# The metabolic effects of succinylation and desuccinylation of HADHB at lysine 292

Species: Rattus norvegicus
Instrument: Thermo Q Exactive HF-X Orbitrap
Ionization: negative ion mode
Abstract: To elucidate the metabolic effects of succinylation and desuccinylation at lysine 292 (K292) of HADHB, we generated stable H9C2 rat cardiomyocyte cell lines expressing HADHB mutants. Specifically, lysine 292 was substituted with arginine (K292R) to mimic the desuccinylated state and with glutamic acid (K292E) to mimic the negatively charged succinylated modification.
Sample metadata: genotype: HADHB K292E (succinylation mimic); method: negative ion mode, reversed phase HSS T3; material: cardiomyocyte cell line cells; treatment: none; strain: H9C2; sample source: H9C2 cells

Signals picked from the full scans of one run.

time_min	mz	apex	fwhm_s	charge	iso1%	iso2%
8.68	196.0616	1.4e6	5	-	-	-
8.68	183.0665	1.4e6	6	-	-	-
8.68	169.0511	1.4e6	5	-	-	-
8.68	155.0350	1.4e6	6	-	-	-
8.68	156.0556	1.3e6	5	-	-	-
8.68	212.0942	1.3e6	5	-	-	-
8.68	105.0445	1.2e6	6	-	-	-
8.68	173.0459	1.2e6	5	-	-	-
8.68	182.0457	1.1e6	6	-	-	-
8.68	264.0999	1.1e6	5	-	-	-
8.68	223.0723	1.1e6	5	-	-	-
8.68	160.0621	1.0e6	5	-	-	-
8.68	159.0297	9.3e5	8	-	-	-
8.68	188.0936	8.7e5	6	-	-	-
8.68	136.0505	8.5e5	7	-	-	-
8.68	227.1046	8.2e5	6	-	-	-
8.68	202.0724	8.2e5	5	-	-	-
8.68	148.0616	8.1e5	6	-	-	-
8.68	187.0615	7.6e5	5	-	-	-
8.68	266.1156	6.9e5	5	-	-	-
8.69	134.8935	4.0e6	7	-	-	-
8.69	297.2425	2.5e6	12	-	-	-
8.69	377.2825	1.8e6	5	-	-	-
8.69	495.3503	1.0e6	4	-	-	-
8.71	314.2511	1.4e6	6	-	-	-
8.71	529.3922	1.0e6	8	-	-	-
8.71	489.3582	6.5e5	3	-	-	-
8.72	574.4969	1.5e6	4	-	-	-
8.72	429.3039	1.0e6	8	-	-	-
8.73	421.3685	6.0e6	3	-	-	-
8.73	766.5435	5.9e6	5	-	-	-
8.73	775.5405	5.5e6	3	-	-	-
8.73	776.5607	5.4e6	6	1	61	-
8.73	821.5325	4.6e6	3	-	-	-
8.73	719.4880	4.6e6	4	-	-	-
8.73	297.0469	4.0e6	4	-	-	-
8.73	474.3600	3.9e6	3	1	31	-
8.73	793.5006	3.6e6	3	-	-	-
8.73	295.2631	3.1e6	3	-	-	-
8.73	769.4953	3.0e6	4	-	-	-
8.73	726.5436	3.0e6	7	-	-	-
8.73	379.3208	2.7e6	4	1	42	-
8.73	299.0264	2.6e6	3	-	-	-
8.73	284.2525	2.6e6	9	-	-	-
8.73	736.5272	2.6e6	6	-	-	-
8.73	240.0600	2.3e6	3	-	-	-
8.73	225.0250	1.9e6	2	-	-	-
8.73	798.5302	1.7e6	7	-	-	-
8.73	136.8616	1.6e6	10	-	-	-
8.73	865.4998	1.5e6	4	-	-	-
8.73	311.2942	1.3e6	3	-	-	-
8.73	241.0568	1.3e6	5	-	-	-
8.73	393.3733	1.1e6	4	-	-	-
8.73	472.3459	9.1e5	4	-	-	-
8.74	316.9776	5.9e6	3	-	-	-
8.74	742.5399	5.7e6	7	1	42	-
8.74	500.2758	3.7e6	6	1	40	-
8.74	317.9765	3.7e6	2	-	-	-
8.74	398.9818	3.4e6	2	-	-	-
8.74	318.9739	2.3e6	3	-	-	-
8.74	390.2681	2.1e6	5	-	-	-
8.74	762.5149	2.1e6	5	-	-	-
8.76	457.2263	5.6e6	3	-	-	-
8.76	325.1839	5.1e6	5	1	19	-
8.76	339.1978	4.6e6	4	-	-	-
8.76	269.2490	4.5e6	13	-	-	-
8.76	230.9787	3.9e6	4	-	-	-
8.76	311.1678	3.3e6	4	1	26	-
8.76	582.3744	2.7e6	5	1	37	-
8.76	526.2923	2.1e6	4	-	-	-
8.76	279.2317	1.6e6	16	-	-	-
8.76	390.9639	1.5e6	3	-	-	-
8.76	293.1780	9.8e5	6	-	-	-
8.76	719.4787	9.4e5	7	-	-	-
8.76	450.2989	7.2e5	5	-	-	-
8.77	816.5760	5.8e6	6	1	49	-
8.77	844.6070	5.5e6	7	1	55	54
8.77	792.5708	5.1e6	5	1	40	-
8.77	410.9354	4.4e6	3	-	-	-
8.77	764.5281	3.6e6	8	1	39	94
8.77	868.6113	3.2e6	6	-	-	-
8.77	846.6262	3.1e6	6	-	-	-
8.77	842.5946	3.0e6	5	-	-	-
8.77	716.5248	2.9e6	7	1	39	-
8.77	744.5533	2.5e6	7	-	-	-
8.77	687.5454	2.4e6	5	1	32	-
8.77	778.5621	1.9e6	7	-	-	-
8.77	840.5779	1.9e6	5	-	-	-
8.77	866.5944	1.8e6	4	-	-	-
8.77	417.3217	1.8e6	7	1	37	-
8.77	389.2891	1.8e6	16	-	-	-
8.77	478.2937	1.7e6	5	-	-	-
8.77	243.0610	1.6e6	11	-	-	-
8.77	768.5524	1.6e6	5	-	-	-
8.77	211.9284	1.5e6	4	-	-	-
8.77	789.5349	9.4e5	6	-	-	-
8.77	474.6875	9.2e5	4	-	-	-
8.77	564.2582	8.0e5	5	-	-	-
8.77	568.2652	6.0e5	7	-	-	-
8.78	135.0299	4.0e6	19	-	-	-
8.78	789.6066	2.1e6	6	-	-	-
8.78	737.5376	1.3e6	10	-	-	-
8.78	212.9271	1.2e6	10	-	-	-
8.78	461.3685	9.9e5	5	-	-	-
8.78	805.5773	7.5e5	4	-	-	-
8.78	523.2868	7.4e5	5	-	-	-
8.78	494.2522	6.6e5	4	-	-	-
8.78	554.3472	6.4e5	6	-	-	-
8.78	826.5984	6.3e5	4	-	-	-
8.78	452.2761	6.1e5	4	-	-	-
8.79	240.9688	1.6e6	7	-	-	-
8.79	689.5555	9.6e5	4	-	-	-
8.79	225.9330	8.9e5	26	-	-	-
8.79	870.6203	7.6e5	3	-	-	-
8.79	257.2384	7.5e5	30	-	-	-
8.79	461.6817	6.1e5	3	-	-	-
8.79	163.0916	5.6e5	3	-	-	-
8.79	267.2328	5.1e5	26	-	-	-
8.79	787.5975	5.0e5	5	-	-	-
8.79	242.1752	4.9e5	22	-	-	-
8.79	110.0236	4.5e5	12	-	-	-
8.81	184.8853	3.5e6	28	-	-	-
8.81	118.0500	3.1e6	28	-	-	-
8.81	186.8822	2.4e6	27	-	-	-
8.81	194.8765	9.0e5	5	-	-	-
8.81	242.9661	7.8e5	6	-	-	-
8.81	267.9446	6.8e5	9	-	-	-
8.81	244.9637	5.1e5	6	-	-	-
8.81	184.0609	5.0e5	33	-	-	-
8.81	207.0504	4.2e5	4	-	-	-
8.82	114.0551	5.7e6	27	-	-	-
8.82	183.0040	2.5e6	31	-	-	-
8.82	164.0710	2.3e6	16	-	-	-
8.82	94.9798	1.6e6	7	-	-	-
8.82	346.0551	1.5e6	28	-	-	-
8.82	192.8798	7.4e5	6	-	-	-
8.82	799.5365	6.8e5	12	-	-	-
8.82	218.9214	6.3e5	5	-	-	-
8.82	196.8745	6.1e5	3	-	-	-
8.83	323.0277	7.6e5	15	-	-	-
8.83	138.9792	6.0e5	8	-	-	-
8.83	133.0498	5.6e5	25	-	-	-
8.83	234.1581	4.8e5	4	-	-	-
8.84	172.8301	8.9e5	7	-	-	-
8.84	188.8804	5.2e5	28	-	-	-
8.86	162.8382	5.8e6	33	-	-	-
8.86	160.8413	5.6e6	38	-	-	-
8.86	164.8350	1.8e6	37	-	-	-
8.86	168.8357	7.9e5	7	-	-	-
8.86	174.8275	6.2e5	5	-	-	-
8.87	170.8326	1.5e6	6	-	-	-
8.87	192.9577	1.5e6	14	-	-	-
8.87	257.8189	8.9e5	6	-	-	-
8.87	104.0342	6.5e5	18	-	-	-
8.87	230.2174	6.4e5	58	-	-	-
8.87	115.9195	4.8e5	7	-	-	-
8.88	294.4807	3.4e6	17	2	28	-
8.88	197.8076	2.9e6	7	-	-	-
8.88	195.8100	2.6e6	7	-	-	-
8.88	154.9274	2.1e6	30	-	-	-
8.88	529.9474	1.3e6	23	-	-	-
8.88	141.9349	6.4e5	6	-	-	-
8.88	179.8406	5.9e5	8	-	-	-
8.88	611.9478	5.6e5	18	-	-	-
8.88	194.9552	5.4e5	25	-	-	-
8.88	177.8441	5.3e5	5	-	-	-
8.88	243.8991	4.8e5	12	-	-	-
8.89	177.9117	3.7e6	6	-	-	-
8.89	134.8936	2.8e6	5	-	-	-
8.89	92.9268	2.7e6	34	-	-	-
8.89	199.8044	1.7e6	7	-	-	-
8.89	179.9090	1.4e6	6	-	-	-
8.89	136.8908	1.0e6	5	-	-	-
8.89	119.9459	9.0e5	11	-	-	-
8.89	155.8646	8.5e5	5	-	-	-
8.89	255.8218	8.5e5	4	-	-	-
8.89	219.8545	8.4e5	8	-	-	-
8.89	203.8854	6.3e5	23	-	-	-
8.89	156.9435	6.2e5	7	-	-	-
8.89	103.0025	4.5e5	18	-	-	-
8.89	253.0921	4.4e5	7	-	-	-
8.89	144.0292	4.2e5	10	-	-	-
8.91	146.9652	5.4e6	11	-	-	-
8.91	118.9258	4.8e6	23	-	-	-
8.91	282.9658	3.3e6	25	-	-	-
8.91	99.9247	3.0e6	10	-	-	-
8.91	153.8678	1.4e6	5	-	-	-
8.91	198.9311	1.1e6	11	-	-	-
8.91	143.9902	1.1e6	11	-	-	-
8.91	199.9622	9.3e5	7	-	-	-
8.91	221.8523	7.9e5	16	-	-	-
8.91	161.9127	7.1e5	6	-	-	-
8.91	178.9120	5.6e5	4	-	-	-
8.92	196.8940	3.2e6	29	-	-	-
8.92	174.8862	9.0e5	7	-	-	-
8.92	181.9464	6.5e5	15	-	-	-
8.92	159.9644	5.6e5	8	-	-	-
8.92	236.8868	5.4e5	9	-	-	-
8.92	232.8688	4.8e5	8	-	-	-
8.92	78.9608	4.6e5	8	-	-	-
8.92	135.9702	4.2e5	6	-	-	-
8.93	181.0086	5.9e6	39	-	-	-
8.93	216.8530	1.5e6	5	-	-	-
8.93	312.4642	4.7e5	19	-	-	-
8.93	131.0897	4.4e5	13	-	-	-
8.94	549.9529	8.8e5	17	-	-	-
8.96	140.9941	1.6e6	42	-	-	-
8.96	194.9877	4.9e5	10	-	-	-
8.96	196.8851	4.3e5	7	-	-	-
8.97	523.9431	1.1e6	25	-	-	-
8.98	261.9612	2.1e6	25	-	-	-
8.98	392.1196	6.1e5	28	-	-	-
8.98	268.8685	5.3e5	26	-	-	-
8.99	273.4742	2.2e6	21	-	-	-
8.99	156.9245	6.8e5	34	-	-	-
8.99	274.4725	6.4e5	18	-	-	-
8.99	506.9175	6.3e5	22	-	-	-
8.99	408.9382	5.8e5	18	-	-	-
8.99	300.4341	4.3e5	9	-	-	-
9.01	235.9492	1.2e6	21	-	-	-
9.02	313.4571	1.2e6	25	-	-	-
9.02	255.0286	8.5e5	30	-	-	-
9.02	188.9843	8.1e5	13	-	-	-
9.02	262.9590	6.2e5	19	-	-	-
9.03	83.0241	2.5e6	7	-	-	-
9.03	189.8572	1.9e6	23	-	-	-
9.03	211.9048	1.1e6	11	-	-	-
9.04	524.9285	2.2e6	28	-	-	-
9.04	548.9574	1.2e6	26	-	-	-
9.04	159.8778	6.5e5	17	-	-	-
9.04	290.9331	6.1e5	31	-	-	-
9.04	330.4447	5.5e5	13	-	-	-
9.04	169.0496	4.4e5	20	-	-	-
9.06	126.0186	4.3e5	10	-	-	-
9.08	187.8598	3.0e6	21	-	-	-
9.08	138.9978	1.5e6	40	-	-	-
9.08	214.8796	9.7e5	18	-	-	-
9.08	230.8678	8.2e5	26	-	-	-
9.08	627.9200	7.6e5	19	-	-	-
9.08	96.9770	7.3e5	4	-	-	-
9.08	190.9640	5.8e5	29	-	-	-
9.08	422.9318	5.0e5	27	-	-	-
9.08	179.8405	4.3e5	23	-	-	-
9.09	308.9574	1.9e6	40	2	26	-
9.09	364.9260	1.2e6	22	-	-	-
9.09	332.8997	1.1e6	25	-	-	-
9.09	196.8841	4.3e5	11	-	-	-
9.10	292.9133	1.3e6	35	-	-	-
9.10	160.1411	1.2e6	64	-	-	-
9.10	188.8620	1.0e6	32	-	-	-
9.10	340.8807	4.8e5	19	-	-	-
9.12	310.8344	8.8e5	25	-	-	-
9.12	96.9624	7.3e5	24	-	-	-
9.12	327.9346	6.9e5	31	-	-	-
9.12	244.8974	6.0e5	36	-	-	-
9.12	213.0173	5.9e5	39	-	-	-
9.12	224.8389	5.5e5	19	-	-	-
9.12	116.9199	5.5e5	6	-	-	-
9.12	286.7903	4.6e5	11	-	-	-
9.12	258.9870	4.6e5	19	-	-	-
9.13	201.1128	5.1e5	10	-	-	-
9.13	366.9225	4.9e5	6	-	-	-
9.14	206.9346	7.6e5	25	-	-	-
9.14	563.9490	7.0e5	17	-	-	-
9.14	200.9539	6.5e5	16	-	-	-
9.14	218.9593	5.9e5	37	-	-	-
9.14	606.0751	4.5e5	12	-	-	-
9.14	161.8745	4.3e5	25	-	-	-
9.16	186.8644	2.5e6	43	-	-	-
9.16	270.9309	1.8e6	35	-	-	-
9.16	289.0088	1.5e6	17	-	-	-
9.16	297.9447	5.6e5	27	-	-	-
9.17	535.8716	4.2e5	6	-	-	-
9.18	284.8425	9.3e5	34	-	-	-
9.18	301.9434	8.0e5	27	-	-	-
9.18	222.8417	6.2e5	33	-	-	-
9.19	271.9397	6.2e5	38	-	-	-
9.19	279.4498	5.4e5	11	-	-	-
9.21	248.8655	6.0e5	31	-	-	-
9.21	549.9599	5.0e5	6	-	-	-
9.22	83.0240	3.3e6	4	-	-	-
9.22	106.0397	2.5e6	13	-	-	-
9.22	96.9755	1.0e6	46	-	-	-
9.22	380.9217	4.2e5	8	-	-	-
9.22	216.8772	4.2e5	5	-	-	-
9.23	216.9275	1.6e6	60	-	-	-
9.23	308.8874	9.9e5	30	-	-	-
9.23	406.9359	8.1e5	24	-	-	-
9.24	346.8424	5.1e5	20	-	-	-
9.26	144.1099	1.5e6	60	-	-	-
9.26	627.9200	4.8e5	5	-	-	-
9.27	154.9739	6.5e5	46	-	-	-
9.27	392.4159	5.1e5	20	-	-	-
9.28	90.0266	1.2e6	31	-	-	-
9.31	384.8698	6.0e5	30	-	-	-
9.33	83.0240	5.4e6	11	-	-	-
9.33	296.9507	4.6e5	28	-	-	-
9.36	252.4900	1.3e6	38	-	-	-
9.36	119.0380	4.4e5	17	-	-	-
9.39	92.9269	2.5e6	11	-	-	-
9.41	576.9064	7.0e5	34	-	-	-
9.46	121.0384	5.0e5	51	-	-	-
9.51	96.9760	8.7e5	8	-	-	-
9.51	107.0240	7.6e5	8	-	-	-
9.51	91.0291	6.2e5	11	-	-	-
9.52	240.9822	5.5e5	14	-	-	-
9.59	194.9877	4.2e5	29	-	-	-
9.62	187.1666	1.0e6	66	-	-	-
9.71	85.0031	1.2e6	16	-	-	-
9.82	302.5328	9.8e5	16	-	-	-
9.86	289.0091	8.4e5	7	-	-	-
